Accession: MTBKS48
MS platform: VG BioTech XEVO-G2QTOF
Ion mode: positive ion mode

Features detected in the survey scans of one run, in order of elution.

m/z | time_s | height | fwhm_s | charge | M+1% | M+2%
110.021 | 539 | 4.1e2 | 2 | - | - | -
184.982 | 540 | 4.1e2 | 1 | - | - | -
111.519 | 540 | 3.8e2 | 1 | - | - | -
110.022 | 542 | 5.7e2 | 1 | - | - | -
141.983 | 542 | 3.8e2 | 3 | - | - | -
184.986 | 542 | 5.3e2 | 2 | - | - | -
158.962 | 542 | 4.2e2 | 3 | - | - | -
186.955 | 543 | 3.3e2 | 1 | - | - | -
110.018 | 543 | 4.7e2 | 1 | - | - | -
90.509 | 544 | 4.0e2 | 1 | - | - | -
184.982 | 545 | 4.3e2 | 0 | - | - | -
139.988 | 545 | 7.8e2 | 6 | - | - | -
141.984 | 545 | 3.8e2 | 2 | - | - | -
112.020 | 546 | 6.0e2 | 1 | - | - | -
186.984 | 546 | 3.3e2 | 1 | - | - | -
279.091 | 546 | 3.2e2 | 1 | - | - | -
90.506 | 547 | 3.4e2 | 0 | - | - | -
90.508 | 548 | 4.3e2 | 1 | - | - | -
184.984 | 548 | 3.6e2 | 1 | - | - | -
184.985 | 549 | 5.0e2 | 1 | - | - | -
184.988 | 550 | 5.7e2 | 2 | - | - | -
90.510 | 551 | 3.7e2 | 1 | - | - | -
91.506 | 552 | 3.3e2 | 1 | - | - | -
111.521 | 553 | 3.6e2 | 1 | - | - | -
158.961 | 553 | 4.3e2 | 4 | - | - | -
223.988 | 553 | 4.0e2 | 1 | - | - | -
184.985 | 553 | 5.3e2 | 3 | 1 | 9 | -
110.020 | 554 | 3.8e2 | 2 | - | - | -
478.291 | 554 | 4.9e2 | 3 | - | - | -
337.278 | 555 | 4.8e2 | 2 | - | - | -
520.338 | 556 | 8.4e2 | 3 | - | - | -
200.200 | 557 | 5.3e2 | 2 | - | - | -
158.962 | 558 | 4.5e2 | 4 | - | - | -
200.205 | 559 | 3.9e2 | 1 | - | - | -
158.959 | 559 | 3.2e2 | 1 | - | - | -
520.342 | 559 | 7.2e2 | 2 | - | - | -
200.199 | 559 | 4.6e2 | 1 | - | - | -
141.983 | 560 | 4.1e2 | 1 | - | - | -
223.988 | 560 | 3.3e2 | 1 | - | - | -
156.990 | 564 | 3.4e2 | 1 | - | - | -
141.983 | 564 | 4.0e2 | 2 | - | - | -
158.961 | 565 | 5.1e2 | 2 | - | - | -
478.289 | 565 | 4.9e2 | 1 | - | - | -
223.990 | 566 | 4.1e2 | 2 | - | - | -
110.021 | 566 | 4.3e2 | 1 | - | - | -
520.341 | 567 | 5.1e2 | 1 | - | - | -
110.020 | 567 | 4.4e2 | 1 | - | - | -
90.508 | 568 | 4.2e2 | 2 | - | - | -
521.329 | 568 | 3.6e2 | 1 | - | - | -
111.521 | 569 | 3.6e2 | 1 | - | - | -
478.283 | 569 | 4.1e2 | 1 | - | - | -
520.351 | 569 | 7.1e2 | 1 | - | - | -
521.340 | 569 | 3.5e2 | 3 | - | - | -
478.296 | 570 | 3.4e2 | 1 | - | - | -
141.983 | 571 | 4.2e2 | 2 | - | - | -
521.340 | 571 | 4.0e2 | 1 | - | - | -
111.523 | 571 | 4.0e2 | 1 | - | - | -
326.381 | 572 | 4.4e2 | 1 | - | - | -
158.962 | 572 | 3.7e2 | 1 | - | - | -
90.508 | 573 | 4.0e2 | 3 | - | - | -
313.279 | 574 | 3.5e2 | 1 | - | - | -
110.020 | 574 | 4.0e2 | 1 | - | - | -
111.522 | 574 | 3.8e2 | 3 | - | - | -
184.983 | 575 | 3.8e2 | 1 | - | - | -
158.963 | 575 | 4.1e2 | 2 | - | - | -
182.986 | 575 | 3.4e2 | 1 | - | - | -
184.987 | 576 | 6.0e2 | 4 | - | - | -
141.984 | 576 | 4.6e2 | 1 | - | - | -
279.094 | 577 | 3.6e2 | 1 | - | - | -
313.277 | 578 | 5.2e2 | 1 | - | - | -
312.266 | 578 | 3.4e2 | 1 | - | - | -
312.262 | 580 | 3.6e2 | 2 | - | - | -
555.292 | 580 | 3.4e2 | 1 | 1 | 25 | -
311.266 | 580 | 9.0e2 | 1 | - | - | -
223.990 | 581 | 3.6e2 | 1 | - | - | -
141.984 | 581 | 4.5e2 | 1 | - | - | -
110.020 | 582 | 4.2e2 | 1 | - | - | -
311.262 | 582 | 8.5e2 | 1 | - | - | -
111.520 | 583 | 3.7e2 | 1 | - | - | -
90.506 | 583 | 5.5e2 | 1 | - | - | -
111.520 | 585 | 4.6e2 | 1 | - | - | -
335.255 | 586 | 4.2e2 | 1 | - | - | -
130.050 | 586 | 3.3e2 | 1 | - | - | -
311.259 | 587 | 6.5e2 | 3 | - | - | -
90.508 | 588 | 4.3e2 | 1 | - | - | -
111.523 | 588 | 3.8e2 | 1 | - | - | -
184.986 | 589 | 6.6e2 | 5 | - | - | -
335.262 | 589 | 3.6e2 | 3 | - | - | -
223.986 | 590 | 3.4e2 | 1 | - | - | -
867.451 | 590 | 3.7e2 | 1 | - | - | -
111.523 | 592 | 4.1e2 | 3 | - | - | -
141.981 | 592 | 3.4e2 | 3 | - | - | -
223.992 | 594 | 4.6e2 | 1 | - | - | -
90.508 | 594 | 3.5e2 | 1 | - | - | -
116.072 | 595 | 3.4e2 | 1 | - | - | -
182.986 | 596 | 3.5e2 | 0 | - | - | -
436.278 | 597 | 3.5e2 | 1 | - | - | -
111.520 | 597 | 3.4e2 | 3 | - | - | -
110.020 | 597 | 4.0e2 | 1 | - | - | -
141.985 | 597 | 3.5e2 | 1 | - | - | -
613.422 | 598 | 3.3e2 | 1 | - | - | -
436.283 | 598 | 6.8e2 | 4 | - | - | -
313.273 | 599 | 5.5e2 | 1 | - | - | -
140.995 | 599 | 3.3e2 | 0 | - | - | -
613.411 | 599 | 9.1e2 | 1 | - | - | -
184.986 | 599 | 6.1e2 | 10 | - | - | -
614.422 | 599 | 3.6e2 | 0 | 1 | 39 | -
90.507 | 599 | 3.6e2 | 1 | - | - | -
186.981 | 599 | 3.2e2 | 5 | - | - | -
111.523 | 599 | 3.7e2 | 2 | - | - | -
113.017 | 600 | 3.5e2 | 1 | - | - | -
277.187 | 600 | 5.5e2 | 1 | - | - | -
141.986 | 600 | 3.5e2 | 1 | - | - | -
613.410 | 600 | 6.0e2 | 2 | - | - | -
223.985 | 600 | 3.8e2 | 1 | - | - | -
262.143 | 600 | 4.3e2 | 3 | - | - | -
161.097 | 601 | 5.0e2 | 3 | - | - | -
313.275 | 601 | 4.6e2 | 2 | - | - | -
184.986 | 601 | 6.4e2 | 3 | 1 | 16 | -
436.285 | 601 | 4.1e2 | 1 | - | - | -
278.191 | 601 | 3.3e2 | 1 | - | - | -
110.020 | 601 | 5.5e2 | 0 | - | - | -
613.415 | 601 | 5.0e2 | 1 | - | - | -
223.990 | 601 | 4.5e2 | 4 | - | - | -
90.508 | 602 | 5.8e2 | 1 | - | - | -
141.984 | 602 | 4.3e2 | 3 | - | - | -
111.522 | 604 | 4.2e2 | 3 | - | - | -
111.520 | 606 | 4.5e2 | 3 | - | - | -
130.050 | 607 | 3.4e2 | 3 | - | - | -
112.517 | 607 | 3.4e2 | 1 | - | - | -
111.523 | 608 | 4.2e2 | 2 | - | - | -
186.982 | 609 | 3.5e2 | 1 | - | - | -
90.507 | 609 | 5.8e2 | 2 | - | - | -
141.983 | 609 | 6.8e2 | 1 | - | - | -
223.987 | 610 | 4.2e2 | 1 | - | - | -
156.991 | 610 | 4.0e2 | 2 | - | - | -
90.507 | 611 | 3.4e2 | 1 | - | - | -
223.989 | 611 | 5.0e2 | 2 | - | - | -
111.520 | 613 | 5.2e2 | 1 | - | - | -
284.912 | 613 | 3.3e2 | 2 | - | - | -
522.350 | 613 | 4.3e2 | 1 | - | - | -
223.986 | 613 | 4.6e2 | 1 | - | - | -
178.991 | 613 | 3.9e2 | 1 | - | - | -
331.283 | 614 | 4.8e2 | 1 | - | - | -
313.279 | 614 | 3.5e2 | 1 | - | - | -
186.984 | 614 | 3.3e2 | 1 | - | - | -
196.064 | 614 | 3.3e2 | 1 | - | - | -
116.071 | 614 | 3.6e2 | 1 | - | - | -
113.016 | 614 | 3.2e2 | 1 | - | - | -
182.961 | 614 | 3.8e2 | 1 | - | - | -
90.507 | 614 | 4.7e2 | 3 | - | - | -
110.020 | 614 | 3.9e2 | 2 | - | - | -
140.995 | 614 | 4.1e2 | 2 | - | - | -
313.272 | 614 | 4.5e2 | 2 | - | - | -
331.289 | 615 | 3.2e2 | 1 | - | - | -
178.991 | 615 | 3.4e2 | 1 | - | - | -
140.997 | 616 | 3.8e2 | 2 | - | - | -
141.984 | 616 | 5.6e2 | 2 | - | - | -
313.276 | 616 | 3.4e2 | 1 | - | - | -
139.986 | 617 | 9.4e2 | 1 | - | - | -
184.988 | 617 | 6.1e2 | 2 | - | - | -
111.522 | 617 | 4.7e2 | 4 | - | - | -
223.065 | 617 | 3.5e2 | 2 | - | - | -
331.290 | 618 | 3.8e2 | 1 | - | - | -
90.510 | 618 | 3.8e2 | 1 | - | - | -
140.995 | 618 | 3.8e2 | 1 | - | - | -
113.017 | 618 | 3.4e2 | 1 | - | - | -
223.987 | 618 | 5.5e2 | 1 | - | - | -
156.991 | 619 | 3.9e2 | 1 | - | - | -
178.991 | 619 | 3.3e2 | 1 | - | - | -
186.978 | 620 | 3.8e2 | 1 | - | - | -
223.989 | 621 | 6.0e2 | 3 | - | - | -
182.960 | 621 | 3.5e2 | 1 | - | - | -
195.994 | 621 | 3.6e2 | 1 | - | - | -
110.019 | 622 | 4.2e2 | 1 | - | - | -
284.916 | 622 | 3.2e2 | 1 | - | - | -
110.022 | 622 | 4.0e2 | 1 | - | - | -
182.964 | 622 | 4.2e2 | 2 | - | - | -
91.505 | 622 | 3.3e2 | 0 | - | - | -
112.520 | 623 | 3.6e2 | 1 | - | - | -
111.524 | 623 | 3.7e2 | 2 | - | - | -
141.983 | 623 | 4.8e2 | 3 | - | - | -
223.988 | 625 | 5.1e2 | 2 | - | - | -
195.995 | 625 | 3.7e2 | 3 | - | - | -
178.993 | 625 | 3.8e2 | 1 | - | - | -
327.247 | 625 | 3.8e2 | 1 | - | - | -
112.519 | 625 | 3.6e2 | 2 | - | - | -
113.018 | 626 | 3.3e2 | 2 | - | - | -
182.961 | 626 | 3.9e2 | 2 | - | - | -
111.520 | 627 | 4.0e2 | 2 | - | - | -
90.508 | 628 | 6.0e2 | 3 | - | - | -
223.986 | 628 | 5.7e2 | 1 | - | - | -
178.994 | 628 | 3.4e2 | 1 | - | - | -
186.981 | 628 | 4.2e2 | 3 | - | - | -
284.913 | 629 | 3.4e2 | 2 | - | - | -
111.524 | 629 | 3.7e2 | 1 | - | - | -
156.993 | 629 | 3.3e2 | 1 | - | - | -
339.162 | 629 | 3.2e2 | 1 | - | - | -
141.984 | 629 | 5.4e2 | 3 | - | - | -
178.990 | 629 | 3.3e2 | 0 | - | - | -
